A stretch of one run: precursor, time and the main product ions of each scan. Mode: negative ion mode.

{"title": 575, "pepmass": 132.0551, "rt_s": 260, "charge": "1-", "peaks": [[132.056, 1000], [105.044, 180], [91.029, 704], [81.044, 300], [69.923, 268], [67.029, 732], [65.013, 209]]}

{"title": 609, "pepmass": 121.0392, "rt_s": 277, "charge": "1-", "peaks": [[115.589, 657], [89.353, 554], [88.496, 914], [84.770, 689], [83.750, 484], [78.392, 1000], [76.902, 506], [69.924, 754], [62.726, 728], [62.277, 591], [61.650, 601], [60.857, 752], [52.173, 500], [50.690, 479]]}

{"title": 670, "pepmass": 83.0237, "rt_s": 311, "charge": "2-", "peaks": [[88.497, 75], [84.767, 86], [83.024, 1000], [78.393, 48], [78.388, 51], [69.922, 87], [63.136, 53], [61.915, 74], [61.382, 82], [53.944, 58]]}

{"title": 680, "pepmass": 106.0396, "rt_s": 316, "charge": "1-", "peaks": [[106.040, 1000], [84.991, 12], [82.985, 10], [69.924, 12], [65.013, 225], [64.018, 180]]}

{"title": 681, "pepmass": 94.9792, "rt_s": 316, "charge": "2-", "peaks": [[94.979, 1000], [78.393, 19], [76.969, 717]]}

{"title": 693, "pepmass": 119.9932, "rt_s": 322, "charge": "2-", "peaks": [[119.993, 1000], [115.590, 48], [88.497, 51], [84.767, 43], [78.391, 66], [76.951, 195], [69.926, 41], [64.538, 49], [64.257, 41], [63.961, 95], [62.759, 40], [62.277, 42], [62.157, 41], [60.728, 46]]}

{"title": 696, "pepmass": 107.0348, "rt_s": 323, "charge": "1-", "peaks": [[107.035, 819], [69.925, 32], [66.008, 88], [65.013, 1000], [64.005, 24]]}

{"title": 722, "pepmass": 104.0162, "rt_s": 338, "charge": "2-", "peaks": [[124.945, 80], [104.016, 1000], [88.499, 121], [78.393, 167], [76.021, 201], [70.152, 87], [62.862, 107], [62.318, 117], [62.279, 100], [61.783, 93], [61.516, 85], [61.251, 78], [60.467, 98], [52.138, 89]]}

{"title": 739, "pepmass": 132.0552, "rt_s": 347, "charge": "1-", "peaks": [[132.055, 1000], [124.975, 248], [105.045, 300], [91.029, 860], [90.972, 243], [81.044, 400], [69.924, 387], [67.029, 711], [65.013, 350]]}

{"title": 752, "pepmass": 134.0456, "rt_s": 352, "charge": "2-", "peaks": [[134.046, 1000], [107.035, 331], [92.024, 104], [88.494, 20], [84.767, 16], [78.391, 17], [68.024, 16], [65.013, 31], [64.539, 15], [63.554, 14], [62.455, 12], [62.279, 15], [61.648, 13], [51.626, 13]]}

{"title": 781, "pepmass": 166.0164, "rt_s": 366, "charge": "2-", "peaks": [[166.017, 1000], [124.006, 47], [106.980, 108], [102.055, 26], [100.039, 19], [88.496, 13], [84.768, 10], [80.964, 54], [79.956, 455], [78.391, 11], [69.924, 9], [61.253, 12], [61.250, 11]]}

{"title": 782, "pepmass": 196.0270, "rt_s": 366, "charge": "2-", "peaks": [[215.052, 24], [196.027, 1000], [152.001, 111], [134.054, 11], [124.006, 234], [106.979, 59], [88.496, 12], [88.039, 12], [80.964, 51], [79.956, 290], [78.391, 14], [69.922, 11], [62.183, 10], [61.514, 13]]}

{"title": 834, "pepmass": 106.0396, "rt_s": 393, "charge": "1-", "peaks": [[106.040, 1000], [89.116, 17], [69.924, 16], [69.895, 15], [65.013, 225], [64.018, 175], [61.915, 14]]}

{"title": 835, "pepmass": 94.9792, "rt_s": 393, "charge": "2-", "peaks": [[94.979, 1000], [78.393, 20], [76.969, 767], [69.924, 18], [61.119, 16]]}

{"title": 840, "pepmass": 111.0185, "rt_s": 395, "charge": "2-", "peaks": [[121.835, 99], [115.590, 121], [111.018, 1000], [100.692, 121], [91.719, 104], [88.499, 140], [78.393, 175], [69.924, 109], [64.115, 115], [63.833, 177], [59.637, 107], [58.178, 86], [52.555, 88], [50.447, 83]]}

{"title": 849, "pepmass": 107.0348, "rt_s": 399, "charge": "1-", "peaks": [[107.035, 619], [69.922, 40], [67.986, 21], [66.008, 102], [65.013, 1000]]}

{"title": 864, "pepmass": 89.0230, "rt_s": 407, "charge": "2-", "peaks": [[89.023, 1000], [87.007, 33], [84.771, 21], [84.604, 18], [79.527, 17], [78.389, 22], [72.574, 18], [71.013, 58], [67.486, 20], [64.539, 19], [62.591, 19], [61.781, 20], [60.728, 26], [60.532, 17]]}

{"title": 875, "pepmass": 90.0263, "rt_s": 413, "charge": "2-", "peaks": [[97.358, 85], [90.027, 1000], [88.494, 113], [84.769, 117], [78.389, 117], [78.360, 110], [69.897, 92], [67.032, 98], [64.255, 95], [63.691, 100], [62.734, 102], [61.647, 90], [60.728, 112], [55.970, 81]]}

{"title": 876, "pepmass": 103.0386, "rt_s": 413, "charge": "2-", "peaks": [[107.549, 109], [88.499, 202], [85.100, 124], [84.769, 197], [78.392, 206], [78.362, 138], [73.555, 109], [64.540, 110], [63.832, 134], [63.277, 130], [62.277, 142], [62.186, 130], [62.157, 134], [59.013, 1000]]}

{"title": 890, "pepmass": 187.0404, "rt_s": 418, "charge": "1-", "peaks": [[187.041, 1000], [134.058, 17], [115.019, 397], [71.012, 19], [69.925, 14], [67.926, 12], [61.918, 11]]}

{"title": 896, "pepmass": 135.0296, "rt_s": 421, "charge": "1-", "peaks": [[135.030, 844], [133.015, 38], [106.028, 32], [92.024, 1000], [87.076, 34], [75.094, 24], [66.008, 62], [65.013, 142], [64.970, 28], [63.000, 33], [62.949, 26], [62.050, 27]]}

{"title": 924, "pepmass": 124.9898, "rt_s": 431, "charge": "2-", "peaks": [[124.990, 860], [115.589, 36], [106.979, 124], [100.690, 31], [99.300, 27], [94.979, 430], [88.496, 36], [86.188, 28], [79.956, 1000], [78.394, 31], [78.390, 34], [64.825, 32], [62.278, 42], [60.468, 55]]}

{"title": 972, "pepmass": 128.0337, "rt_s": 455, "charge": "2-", "peaks": [[134.055, 67], [128.034, 1000], [115.588, 59], [100.689, 58], [88.496, 95], [86.079, 66], [84.766, 80], [78.390, 87], [78.361, 70], [66.730, 55], [65.842, 52], [63.275, 59], [62.279, 75], [57.883, 54]]}

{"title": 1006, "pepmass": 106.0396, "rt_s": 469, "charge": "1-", "peaks": [[106.040, 1000], [69.923, 52], [65.013, 236], [64.018, 274]]}

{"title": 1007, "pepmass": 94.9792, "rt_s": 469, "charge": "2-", "peaks": [[100.689, 26], [94.979, 1000], [88.496, 16], [84.770, 19], [76.969, 791], [61.251, 18], [60.018, 16]]}

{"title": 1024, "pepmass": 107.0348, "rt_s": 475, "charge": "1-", "peaks": [[107.035, 650], [69.924, 63], [66.008, 111], [65.013, 1000]]}

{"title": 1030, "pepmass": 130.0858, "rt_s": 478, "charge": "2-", "peaks": [[134.060, 73], [130.086, 1000], [125.105, 72], [88.496, 86], [84.886, 71], [84.878, 97], [84.872, 80], [78.391, 141], [78.363, 74], [69.830, 73], [67.946, 79], [63.694, 71], [63.414, 77], [60.210, 88]]}

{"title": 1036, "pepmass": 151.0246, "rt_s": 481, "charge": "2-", "peaks": [[151.025, 1000], [126.030, 46], [115.584, 9], [108.019, 280], [100.688, 11], [91.720, 9], [88.496, 15], [84.770, 16], [78.390, 16], [69.899, 10], [65.997, 16], [64.540, 10], [62.279, 14], [60.469, 10]]}

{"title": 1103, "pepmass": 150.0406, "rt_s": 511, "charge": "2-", "peaks": [[150.041, 645], [134.057, 35], [133.014, 1000], [126.029, 245], [108.019, 36], [107.035, 93], [100.689, 31], [78.394, 36], [78.008, 31], [69.925, 30], [66.008, 239], [62.279, 45], [62.184, 32], [61.649, 32]]}

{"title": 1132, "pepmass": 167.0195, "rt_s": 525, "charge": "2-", "peaks": [[167.020, 1000], [148.971, 26], [138.951, 33], [134.055, 31], [124.014, 344], [115.584, 24], [100.692, 28], [96.019, 49], [88.496, 33], [78.393, 25], [69.923, 30], [69.008, 37], [66.432, 22], [61.251, 40]]}

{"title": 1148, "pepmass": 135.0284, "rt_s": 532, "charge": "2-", "peaks": [[135.029, 334], [117.018, 41], [100.693, 35], [88.501, 42], [78.392, 57], [78.362, 39], [75.007, 1000], [72.992, 109], [69.926, 49], [63.833, 40], [62.280, 40], [61.515, 38], [60.598, 52], [59.012, 94]]}

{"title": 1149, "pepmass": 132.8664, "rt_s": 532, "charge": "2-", "peaks": [[147.740, 35], [132.867, 1000], [122.067, 40], [115.591, 32], [91.392, 32], [84.767, 45], [78.393, 68], [69.925, 33], [66.136, 34], [64.255, 32], [62.157, 36], [60.989, 36], [59.197, 33], [55.842, 34]]}

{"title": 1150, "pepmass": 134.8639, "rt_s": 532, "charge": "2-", "peaks": [[134.864, 659], [117.018, 56], [104.500, 22], [88.492, 28], [84.767, 31], [75.007, 1000], [72.992, 122], [71.013, 38], [69.922, 27], [64.540, 27], [62.591, 20], [62.318, 24], [62.280, 24], [59.012, 71]]}

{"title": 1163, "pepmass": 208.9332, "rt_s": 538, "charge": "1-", "peaks": [[202.082, 531], [187.228, 546], [180.056, 571], [79.953, 474], [72.992, 661], [69.924, 1000], [56.894, 486]]}

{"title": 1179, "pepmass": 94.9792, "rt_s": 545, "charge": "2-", "peaks": [[100.687, 18], [94.979, 1000], [88.498, 18], [87.299, 22], [84.772, 20], [79.367, 17], [78.390, 24], [76.969, 817], [75.961, 17], [69.924, 18], [65.258, 17], [63.554, 20], [60.468, 20], [60.082, 17]]}

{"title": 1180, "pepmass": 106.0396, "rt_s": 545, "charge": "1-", "peaks": [[106.040, 1000], [87.073, 116], [65.013, 290], [64.018, 295], [50.929, 115]]}

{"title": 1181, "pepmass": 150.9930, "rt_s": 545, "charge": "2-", "peaks": [[217.298, 41], [217.278, 44], [157.326, 28], [150.993, 54], [134.051, 32], [124.006, 103], [106.979, 80], [93.971, 37], [79.956, 1000], [78.422, 29], [78.392, 36], [70.513, 28], [69.924, 33], [60.858, 31]]}

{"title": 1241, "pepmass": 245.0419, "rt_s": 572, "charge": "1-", "peaks": [[245.042, 1000], [171.005, 214], [152.995, 479], [96.968, 37], [78.958, 769]]}

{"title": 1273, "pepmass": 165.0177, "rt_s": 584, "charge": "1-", "peaks": [[165.018, 118], [134.059, 20], [121.028, 1000], [75.007, 22]]}

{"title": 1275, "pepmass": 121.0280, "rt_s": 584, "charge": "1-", "peaks": [[121.028, 1000], [115.589, 309], [88.498, 420], [78.394, 270], [78.390, 401], [64.968, 371], [64.469, 261], [63.833, 264], [63.694, 244], [62.280, 392], [60.729, 282], [60.338, 255], [56.732, 271], [51.220, 273]]}

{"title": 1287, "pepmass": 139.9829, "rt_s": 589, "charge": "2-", "peaks": [[139.983, 587], [96.941, 41], [95.933, 1000], [76.021, 82]]}

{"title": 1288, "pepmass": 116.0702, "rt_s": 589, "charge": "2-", "peaks": [[134.063, 159], [116.070, 1000], [100.693, 145], [90.524, 137], [84.769, 271], [78.392, 158], [78.362, 128], [75.379, 131], [69.925, 137], [63.414, 157], [63.276, 186], [62.279, 185], [62.183, 138], [52.346, 141]]}

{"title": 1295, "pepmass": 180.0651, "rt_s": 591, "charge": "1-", "peaks": [[180.065, 1000], [163.039, 578], [134.058, 19], [119.049, 240], [106.041, 21], [93.033, 142], [85.966, 12], [74.023, 18], [72.008, 171], [69.925, 18]]}

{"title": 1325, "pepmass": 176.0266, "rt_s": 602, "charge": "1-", "peaks": [[176.027, 553], [134.052, 41], [116.006, 1000], [115.002, 505], [99.945, 30], [88.011, 369], [87.007, 408], [72.992, 47], [72.016, 213], [71.012, 167], [69.923, 35], [60.016, 54], [59.013, 105]]}

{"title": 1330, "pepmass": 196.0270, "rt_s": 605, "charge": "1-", "peaks": [[196.027, 922], [187.233, 22], [152.037, 221], [134.052, 26], [124.006, 1000], [108.995, 177], [106.979, 39], [80.964, 34], [79.956, 995]]}

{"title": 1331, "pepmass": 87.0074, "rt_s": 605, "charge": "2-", "peaks": [[100.691, 228], [87.007, 1000], [84.773, 448], [83.819, 235], [78.391, 214], [78.379, 212], [69.924, 287], [66.955, 213], [65.112, 227], [63.831, 192], [63.276, 241], [62.282, 344], [62.185, 226], [60.598, 192]]}

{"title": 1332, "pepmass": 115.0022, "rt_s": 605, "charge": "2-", "peaks": [[91.718, 75], [88.495, 89], [87.007, 1000], [86.852, 104], [84.773, 76], [84.769, 78], [78.391, 114], [69.949, 73], [69.925, 86], [62.590, 102], [62.319, 86], [62.282, 76], [62.161, 83], [59.013, 81]]}

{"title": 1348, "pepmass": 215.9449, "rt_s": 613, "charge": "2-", "peaks": [[215.945, 198], [214.363, 21], [165.962, 312], [133.990, 1000], [80.964, 474], [79.956, 42], [57.974, 311]]}

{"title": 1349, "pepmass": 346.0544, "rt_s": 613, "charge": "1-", "peaks": [[346.055, 712], [211.778, 111], [211.000, 41], [150.979, 35], [134.045, 100], [107.035, 28], [96.968, 194], [78.958, 1000], [69.035, 23]]}

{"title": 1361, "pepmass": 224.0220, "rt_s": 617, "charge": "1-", "peaks": [[224.023, 88], [214.147, 26], [214.122, 63], [124.006, 1000], [79.956, 232]]}

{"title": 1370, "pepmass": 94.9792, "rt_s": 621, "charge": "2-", "peaks": [[94.979, 1000], [88.494, 19], [84.771, 21], [78.393, 16], [78.388, 20], [76.969, 752], [69.924, 21], [69.898, 17], [65.402, 16], [62.281, 19], [61.252, 20], [60.083, 15]]}

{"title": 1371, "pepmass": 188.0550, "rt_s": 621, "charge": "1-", "peaks": [[188.055, 560], [179.126, 42], [170.045, 328], [146.045, 110], [144.065, 454], [134.058, 57], [128.034, 1000], [126.055, 52], [102.055, 777], [100.075, 196], [69.925, 43], [59.072, 47], [59.013, 466], [58.029, 96]]}

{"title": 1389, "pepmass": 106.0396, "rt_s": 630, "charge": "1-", "peaks": [[106.040, 1000], [100.693, 562], [91.236, 470], [88.500, 588], [84.769, 585], [82.569, 483], [78.394, 916], [69.925, 671], [63.224, 479], [62.281, 688], [61.782, 493], [61.515, 572], [59.448, 430], [53.834, 472]]}

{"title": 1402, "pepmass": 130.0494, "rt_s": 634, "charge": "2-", "peaks": [[134.050, 133], [130.050, 112], [88.495, 123], [88.039, 978], [84.772, 154], [78.390, 166], [78.359, 98], [69.922, 138], [62.863, 127], [62.734, 134], [61.650, 101], [60.467, 142], [58.029, 1000], [51.625, 114]]}

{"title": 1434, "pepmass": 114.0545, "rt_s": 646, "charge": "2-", "peaks": [[134.054, 41], [121.235, 37], [114.055, 1000], [100.686, 42], [88.496, 60], [84.770, 59], [78.392, 64], [78.359, 44], [71.013, 65], [69.924, 38], [62.862, 42], [62.282, 41], [61.516, 41], [61.120, 38]]}

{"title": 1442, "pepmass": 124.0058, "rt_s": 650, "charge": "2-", "peaks": [[124.006, 740], [115.583, 30], [88.498, 28], [88.466, 29], [79.956, 1000], [78.392, 49], [69.923, 42], [64.682, 39], [63.276, 26], [62.280, 46], [61.250, 27], [60.987, 29], [54.542, 25], [51.371, 26]]}

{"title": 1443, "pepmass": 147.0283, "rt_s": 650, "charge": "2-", "peaks": [[129.018, 1000], [103.039, 339], [101.023, 410], [92.444, 327], [88.498, 389], [85.028, 444], [84.769, 502], [83.401, 347], [78.390, 378], [69.924, 382], [68.720, 315], [62.590, 401], [59.324, 335], [57.033, 293]]}

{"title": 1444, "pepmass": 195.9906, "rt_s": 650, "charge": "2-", "peaks": [[212.218, 137], [195.991, 44], [152.001, 568], [138.476, 24], [124.006, 1000], [106.979, 90], [100.692, 25], [88.498, 27], [84.771, 28], [80.964, 31], [79.956, 553], [78.363, 24], [62.863, 24], [62.184, 24]]}

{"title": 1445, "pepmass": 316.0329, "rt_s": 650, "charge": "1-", "peaks": [[298.023, 1000], [212.208, 761], [124.006, 477], [79.956, 148], [69.897, 111]]}

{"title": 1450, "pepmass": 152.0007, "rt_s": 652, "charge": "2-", "peaks": [[152.001, 961], [134.055, 28], [124.006, 209], [106.979, 293], [88.039, 34], [87.299, 26], [83.819, 27], [80.964, 122], [79.956, 1000], [78.393, 37], [64.539, 34], [62.281, 34], [59.955, 25], [59.575, 27]]}

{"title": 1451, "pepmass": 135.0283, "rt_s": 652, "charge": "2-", "peaks": [[135.028, 263], [115.591, 115], [100.691, 127], [96.092, 85], [94.684, 96], [89.023, 110], [88.497, 135], [84.773, 100], [75.007, 1000], [72.992, 127], [69.925, 117], [62.280, 105], [61.252, 121], [61.249, 100]]}

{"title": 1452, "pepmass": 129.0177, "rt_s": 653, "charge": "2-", "peaks": [[134.053, 727], [89.119, 512], [85.028, 1000], [84.773, 862], [81.145, 515], [78.390, 593], [78.357, 525], [69.922, 638], [67.017, 439], [63.554, 516], [63.275, 484], [62.160, 507], [60.727, 671], [56.609, 428]]}

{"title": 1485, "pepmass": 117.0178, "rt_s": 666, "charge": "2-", "peaks": [[117.018, 165], [100.690, 59], [99.007, 100], [88.498, 71], [84.770, 51], [78.393, 69], [73.028, 1000], [69.948, 56], [67.184, 49], [63.414, 63], [63.275, 56], [63.138, 60], [62.529, 47], [53.402, 56]]}

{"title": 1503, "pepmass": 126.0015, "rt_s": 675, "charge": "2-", "peaks": [[126.002, 679], [108.976, 25], [81.960, 161], [81.952, 1000]]}

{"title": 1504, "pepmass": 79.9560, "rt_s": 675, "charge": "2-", "peaks": [[93.573, 12], [91.717, 9], [88.497, 20], [88.429, 13], [83.822, 11], [81.546, 11], [79.956, 1000], [78.394, 20], [69.923, 18], [69.898, 14], [62.283, 12], [62.183, 18], [62.159, 12], [52.184, 10]]}

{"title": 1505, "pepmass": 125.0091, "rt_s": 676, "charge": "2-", "peaks": [[125.010, 576], [88.498, 22], [84.772, 22], [80.956, 327], [79.956, 1000], [69.922, 20], [63.833, 20], [62.727, 21], [62.591, 25], [62.319, 20], [62.280, 21], [60.211, 21]]}

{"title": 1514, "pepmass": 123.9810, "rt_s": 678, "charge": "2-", "peaks": [[79.956, 1000]]}

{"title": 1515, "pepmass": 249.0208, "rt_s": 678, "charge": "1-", "peaks": [[124.006, 1000], [79.956, 350]]}

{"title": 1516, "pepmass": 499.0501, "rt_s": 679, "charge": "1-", "peaks": [[426.658, 23], [374.037, 55], [249.021, 679], [124.006, 1000], [90.049, 22], [79.956, 284], [69.925, 21]]}

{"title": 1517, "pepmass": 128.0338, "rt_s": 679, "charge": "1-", "peaks": [[128.034, 1000], [125.712, 101], [115.589, 186], [103.918, 119], [88.497, 137], [85.860, 95], [84.772, 175], [78.394, 116], [78.389, 94], [69.923, 122], [64.113, 128], [63.833, 119], [63.553, 122], [62.184, 121]]}

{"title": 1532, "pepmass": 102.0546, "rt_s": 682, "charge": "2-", "peaks": [[102.055, 1000], [99.672, 79], [89.538, 72], [88.495, 117], [86.406, 84], [84.773, 92], [78.423, 89], [78.392, 181], [69.924, 105], [66.580, 84], [63.832, 90], [62.281, 122], [61.516, 75], [53.295, 75]]}

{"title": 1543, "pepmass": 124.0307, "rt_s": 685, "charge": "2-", "peaks": [[79.956, 1000]]}

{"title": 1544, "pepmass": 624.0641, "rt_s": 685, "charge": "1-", "peaks": [[610.359, 42], [575.269, 55], [499.051, 272], [425.972, 50], [374.037, 291], [333.286, 34], [249.021, 488], [146.071, 35], [134.056, 45], [124.006, 1000], [112.859, 38], [90.060, 32], [79.956, 260], [69.924, 59]]}

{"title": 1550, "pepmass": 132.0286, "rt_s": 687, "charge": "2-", "peaks": [[134.051, 43], [132.029, 281], [115.002, 228], [88.497, 38], [88.039, 1000], [84.770, 45], [79.367, 25], [78.390, 46], [72.008, 44], [71.013, 192], [62.757, 27], [62.281, 34], [61.648, 30], [61.252, 31]]}

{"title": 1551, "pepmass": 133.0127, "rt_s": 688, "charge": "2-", "peaks": [[147.622, 48], [133.013, 255], [115.002, 1000], [97.907, 47], [84.773, 67], [78.394, 54], [78.389, 82], [72.992, 184], [71.013, 698], [67.946, 52], [65.504, 54], [62.999, 56], [62.589, 54], [62.280, 89]]}

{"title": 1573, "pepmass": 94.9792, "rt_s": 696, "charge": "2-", "peaks": [[112.990, 19], [100.687, 20], [94.979, 1000], [86.853, 18], [84.773, 36], [84.609, 19], [78.394, 20], [76.969, 731], [69.898, 18], [65.113, 18], [64.113, 27], [63.833, 21], [62.589, 31], [62.160, 19]]}

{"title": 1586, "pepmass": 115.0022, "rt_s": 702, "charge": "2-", "peaks": [[134.053, 291], [92.447, 210], [84.772, 326], [78.424, 246], [78.392, 352], [71.012, 1000], [69.924, 232], [65.401, 216], [63.001, 215], [62.589, 440], [62.283, 225], [62.280, 231], [60.211, 280], [51.423, 214]]}

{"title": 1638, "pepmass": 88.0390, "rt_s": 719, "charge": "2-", "peaks": [[101.210, 24], [94.618, 24], [89.819, 25], [88.039, 1000], [83.401, 28], [78.394, 36], [78.363, 29], [73.149, 23], [69.929, 26], [69.925, 26], [63.834, 25], [62.455, 24], [62.158, 23], [61.252, 29]]}

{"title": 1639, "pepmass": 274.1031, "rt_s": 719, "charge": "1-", "peaks": [[274.105, 366], [256.094, 416], [238.082, 331], [212.947, 182], [212.922, 131], [212.103, 88], [194.093, 111], [145.060, 1000], [134.051, 55], [128.034, 979], [127.050, 224], [101.070, 47], [84.044, 101], [69.925, 49]]}

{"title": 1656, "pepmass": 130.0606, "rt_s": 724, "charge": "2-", "peaks": [[115.593, 120], [115.585, 113], [111.529, 110], [93.928, 119], [88.502, 111], [88.495, 106], [88.039, 1000], [84.770, 229], [78.395, 157], [69.926, 132], [63.834, 137], [62.454, 118], [62.280, 169], [62.185, 124]]}

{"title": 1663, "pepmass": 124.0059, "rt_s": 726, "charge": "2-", "peaks": [[124.006, 658], [79.956, 1000]]}

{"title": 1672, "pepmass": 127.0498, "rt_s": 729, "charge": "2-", "peaks": [[127.050, 1000], [115.591, 110], [109.039, 243], [100.693, 120], [87.075, 80], [84.771, 157], [84.044, 93], [82.157, 78], [82.028, 133], [78.393, 168], [69.925, 120], [62.863, 117], [62.318, 105], [52.652, 79]]}

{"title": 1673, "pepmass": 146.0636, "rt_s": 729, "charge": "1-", "peaks": [[146.064, 609], [134.060, 405], [128.053, 1000], [128.034, 375], [102.055, 868], [73.043, 324], [69.924, 394]]}

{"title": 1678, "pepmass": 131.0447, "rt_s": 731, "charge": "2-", "peaks": [[114.018, 1000], [113.034, 523], [100.690, 357], [88.498, 408], [87.975, 358], [87.300, 338], [87.073, 351], [78.393, 392], [71.480, 350], [65.547, 512], [64.968, 366], [62.796, 329], [62.282, 484], [57.603, 401]]}

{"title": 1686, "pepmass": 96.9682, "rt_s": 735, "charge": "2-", "peaks": [[96.968, 85], [78.958, 1000]]}

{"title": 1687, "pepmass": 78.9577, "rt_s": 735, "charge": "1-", "peaks": [[78.958, 1000], [62.963, 6]]}

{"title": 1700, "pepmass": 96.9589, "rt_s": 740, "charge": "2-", "peaks": [[96.959, 99], [78.958, 1000]]}

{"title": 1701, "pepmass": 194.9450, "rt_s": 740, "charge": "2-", "peaks": [[176.934, 108], [158.924, 50], [114.935, 60], [96.968, 1000], [78.958, 699], [78.392, 25], [63.414, 23]]}

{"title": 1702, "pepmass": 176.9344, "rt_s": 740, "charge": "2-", "peaks": [[176.935, 238], [158.924, 228], [78.958, 1000]]}

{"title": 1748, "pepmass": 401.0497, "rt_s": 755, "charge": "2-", "peaks": [[303.082, 182], [285.075, 105], [248.036, 100], [211.165, 747], [187.236, 104], [157.327, 111], [96.959, 1000], [84.771, 130], [78.396, 124], [65.843, 101], [63.274, 128], [62.281, 114], [62.158, 114], [60.468, 103]]}

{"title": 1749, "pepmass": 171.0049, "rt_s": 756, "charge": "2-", "peaks": [[171.005, 205], [134.056, 21], [96.968, 49], [88.496, 28], [84.770, 24], [78.958, 1000], [69.923, 24]]}

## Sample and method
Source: Mus musculus
Instrument: Thermo Q Exactive Orbitrap
Treatment: vehicle (PBS)
Material: retina
Strain: C57BL/6J
Health: oxygen-induced retinopathy
Time: postnatal day 17
This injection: chromatography: HILIC; SeQuant ZIC-pHILIC (150 x 2.1mm, 5um)
Project: Exogenous L-serine supply protects against retinopathy of prematurity in a murine model
